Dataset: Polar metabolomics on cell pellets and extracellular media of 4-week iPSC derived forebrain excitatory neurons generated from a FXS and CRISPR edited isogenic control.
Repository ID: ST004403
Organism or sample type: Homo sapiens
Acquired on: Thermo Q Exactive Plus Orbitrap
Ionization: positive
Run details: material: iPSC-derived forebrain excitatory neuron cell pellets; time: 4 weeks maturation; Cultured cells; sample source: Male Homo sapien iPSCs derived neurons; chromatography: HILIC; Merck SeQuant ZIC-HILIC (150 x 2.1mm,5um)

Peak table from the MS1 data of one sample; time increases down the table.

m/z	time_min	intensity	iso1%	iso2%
443.093	8.52	3.5e5	-	-
183.995	8.52	2.7e5	-	-
151.096	8.52	1.7e5	-	-
405.182	8.54	5.7e5	-	-
73.040	8.54	3.6e5	-	-
117.074	8.54	2.6e5	-	-
88.058	8.54	2.3e5	-	-
264.054	8.54	2.0e5	-	-
148.050	8.54	1.9e5	-	-
403.085	8.54	1.8e5	-	-
138.066	8.54	1.4e5	-	-
72.056	8.57	5.2e5	-	-
381.103	8.57	4.6e5	-	-
604.177	8.57	2.8e5	-	-
135.067	8.57	2.0e5	-	-
148.118	8.57	1.6e5	-	-
71.072	8.57	1.2e5	-	-
198.053	8.59	6.7e5	-	-
176.055	8.59	5.7e5	-	-
118.053	8.59	2.2e5	-	-
263.050	8.61	4.8e5	-	-
249.108	8.61	3.5e5	-	-
158.045	8.61	3.0e5	-	-
120.081	8.61	2.0e5	-	-
394.119	8.61	2.0e5	-	-
143.082	8.61	1.6e5	-	-
140.011	8.64	6.8e5	-	-
405.110	8.64	2.5e5	-	-
405.096	8.64	2.1e5	-	-
469.658	8.64	1.9e5	-	-
91.784	8.64	1.3e5	-	-
263.054	8.66	3.9e5	-	-
116.035	8.66	3.8e5	-	-
185.092	8.66	3.1e5	-	-
184.028	8.66	2.7e5	-	-
626.159	8.66	1.9e5	-	-
292.142	8.66	1.1e5	-	-
184.097	8.69	5.2e5	-	-
176.103	8.69	3.6e5	-	-
582.210	8.69	3.3e5	-	-
